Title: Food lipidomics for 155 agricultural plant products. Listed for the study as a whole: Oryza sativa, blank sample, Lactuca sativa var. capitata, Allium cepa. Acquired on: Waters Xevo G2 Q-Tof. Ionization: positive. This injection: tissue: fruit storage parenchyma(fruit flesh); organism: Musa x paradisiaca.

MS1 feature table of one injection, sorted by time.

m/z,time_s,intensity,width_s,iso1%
149.9274,68,6.6e2,3,-
188.9599,69,6.8e2,2,-
492.3118,69,6.8e2,2,-
279.0946,69,4.8e2,2,-
293.2076,69,4.3e2,2,-
147.9317,70,1.1e3,9,-
199.1675,70,3.7e2,2,-
146.9858,70,3.3e2,3,-
182.9824,71,3.6e2,2,-
263.2050,71,3.1e2,3,-
188.9576,71,1.0e3,4,-
278.2202,71,3.2e2,6,-
316.3252,72,4.6e2,3,-
275.2004,72,7.9e2,1,-
170.1271,73,5.1e2,4,-
172.9595,73,2.8e2,2,-
518.3112,73,3.5e2,1,-
211.1076,74,5.9e2,3,-
317.2940,74,4.7e2,3,-
267.1730,74,4.2e2,1,-
301.2116,75,3.2e2,1,-
114.0930,75,2.9e2,2,-
228.1939,75,4.8e2,2,-
182.9853,75,4.5e2,2,-
191.0736,75,4.0e2,2,-
251.1838,75,4.1e2,2,-
267.1719,76,6.1e2,1,-
304.2855,76,2.8e2,2,-
188.9609,77,8.5e2,4,-
200.2028,77,4.1e2,1,-
155.9790,77,3.6e2,3,-
182.9888,77,3.4e2,2,-
205.0608,77,2.8e2,3,-
265.1437,77,1.0e3,7,-
251.1272,77,5.2e2,5,-
280.2642,77,3.6e2,3,-
298.2692,77,3.5e2,3,-
170.1245,78,6.9e2,2,-
272.2890,78,3.8e2,2,-
155.9720,78,3.0e2,3,-
209.0818,78,8.4e2,6,-
191.0726,78,4.9e2,4,-
150.0301,79,5.9e2,5,-
335.2565,79,3.4e2,4,-
196.9999,80,8.3e2,5,-
280.2701,80,3.2e2,4,-
169.1363,81,3.1e2,6,-
170.1291,81,7.3e2,4,-
279.1588,82,5.1e2,2,-
195.1350,82,3.8e2,3,-
199.1668,83,4.5e2,3,-
215.0223,83,3.4e2,2,-
291.2505,83,3.0e2,1,-
391.2965,84,2.8e2,2,-
301.2194,84,4.0e2,3,-
213.1824,84,3.2e2,3,-
182.9846,84,4.7e2,8,-
495.3242,85,5.9e2,6,-
278.2197,85,5.6e2,6,-
179.1465,85,5.2e2,2,-
129.1025,85,3.9e2,2,-
190.9611,85,7.4e2,5,-
219.1718,85,4.3e2,2,-
279.1527,85,5.6e2,2,-
207.1626,86,3.6e2,2,-
313.2346,86,3.2e2,3,-
155.9712,86,5.6e2,1,-
301.2101,87,3.8e2,2,-
296.2239,87,3.4e2,3,-
317.2137,87,3.3e2,3,-
182.9895,87,3.0e2,3,-
188.9582,87,1.0e3,5,-
199.1707,87,3.0e2,10,-
452.2735,88,3.2e2,4,-
295.2283,88,8.6e2,8,-
196.9999,88,7.6e2,4,-
155.9750,89,3.6e2,3,-
279.0907,89,2.9e2,5,-
170.1300,90,6.3e2,8,-
149.9337,90,3.8e2,3,-
300.2857,90,3.6e2,4,-
169.1390,90,3.2e2,7,-
128.1090,91,3.3e2,7,-
251.1822,91,3.0e2,6,-
188.9609,94,4.3e2,4,-
207.1613,95,4.2e2,4,-
139.0494,95,3.8e2,3,-
171.1502,96,8.6e2,14,-
301.2196,96,6.3e2,6,-
319.3008,96,3.3e2,4,-
197.0341,96,3.3e2,5,-
170.1306,97,5.8e2,7,-
337.2752,97,4.7e2,4,-
182.9875,97,3.3e2,11,-
255.2262,98,5.7e2,4,-
403.2335,98,4.1e2,4,-
199.1791,99,4.2e2,4,-
482.3295,99,4.5e2,4,-
190.9608,100,6.6e2,3,-
147.9348,100,6.1e2,3,-
696.4167,100,4.9e2,2,-
291.2339,101,7.3e2,3,-
279.1525,101,3.6e2,2,-
279.0978,101,3.0e2,2,-
144.9831,101,6.0e2,1,-
190.9549,102,7.9e2,2,-
170.1241,102,5.3e2,5,-
478.2903,102,7.5e2,1,-
522.3378,102,5.2e2,3,-
155.9765,102,4.1e2,3,-
458.3075,102,3.5e2,5,-
319.3078,102,3.0e2,4,-
199.1716,102,6.3e2,13,-
277.2141,102,3.4e2,2,-
423.2685,103,2.8e2,2,-
190.9595,103,9.4e2,11,-
272.2575,103,5.0e2,2,-
326.3795,104,9.3e2,4,-
182.9849,104,3.6e2,4,-
255.2330,104,5.7e2,2,-
279.2344,104,9.6e2,3,-
149.9311,105,8.9e2,14,-
170.1294,105,8.5e2,3,-
538.3541,105,4.9e2,3,-
188.9604,105,8.0e2,12,-
182.9888,105,3.6e2,3,-
169.1338,105,3.4e2,4,-
183.1443,105,3.1e2,2,-
332.3198,106,3.8e2,2,-
300.2934,106,2.8e2,2,-
279.2314,106,6.0e2,2,-
319.3030,106,8.4e2,1,-
327.3368,106,7.4e2,2,-
297.2416,106,4.7e2,4,-
207.1591,106,3.6e2,1,-
170.1318,107,6.4e2,2,-
301.2153,107,7.6e2,2,-
355.2886,108,4.0e2,3,-
506.3394,108,8.0e2,4,-
534.3677,108,3.5e2,3,-
207.1642,108,2.9e2,2,-
171.1476,109,6.9e2,6,-
199.1755,109,5.4e2,3,-
672.4172,109,4.3e2,2,51
574.3655,109,4.2e2,4,-
560.3611,109,4.1e2,3,-
603.4131,109,2.9e2,3,-
620.4032,109,5.2e2,3,-
533.3692,109,5.1e2,2,-
468.3798,109,3.9e2,3,-
391.2862,109,3.2e2,3,-
534.3580,109,3.2e2,3,-
170.1255,110,4.3e2,1,-
620.4125,110,2.9e2,3,-
519.3470,110,6.7e2,4,-
128.1088,110,3.8e2,2,-
677.3634,111,3.6e2,3,-
301.2150,111,6.3e2,1,-
169.1386,111,4.2e2,1,-
672.4339,112,4.3e2,2,-
149.0235,112,3.7e2,3,-
169.1340,112,3.5e2,3,-
330.2998,113,3.7e2,2,-
171.1417,114,8.5e2,3,-
182.9837,114,3.2e2,4,-
199.1655,114,2.9e2,5,-
520.3348,117,3.4e2,4,-
524.3543,117,4.1e2,4,-
169.1298,117,3.0e2,5,-
149.0235,118,6.2e2,4,-
243.2034,118,3.8e2,5,-
261.2203,119,1.0e3,5,-
170.1264,119,4.4e2,2,-
300.2856,120,5.1e2,3,-
354.2763,120,5.7e2,3,-
315.2482,120,4.1e2,2,-
301.2198,120,3.7e2,6,-
370.3021,121,2.9e2,2,-
480.3104,121,6.3e2,4,-
149.0253,121,6.1e2,1,-
481.3102,121,3.6e2,2,-
155.9766,122,4.4e2,1,-
289.2594,122,3.3e2,3,-
524.3565,122,3.5e2,4,-
241.2149,123,2.8e2,2,-
128.1063,123,4.2e2,1,-
139.1227,123,3.0e2,2,-
199.1751,124,3.1e2,2,-
170.1304,125,1.0e3,18,-
153.1282,125,3.7e2,2,-
301.2104,125,3.7e2,3,-
391.2833,125,2.8e2,2,-
172.9573,126,4.0e2,4,-
199.1704,126,4.0e2,1,-
217.1058,126,4.2e2,3,-
336.3273,126,3.5e2,3,-
391.2762,126,3.5e2,2,-
155.9772,126,3.7e2,2,-
207.1591,127,5.5e2,5,-
301.2172,127,3.2e2,3,-
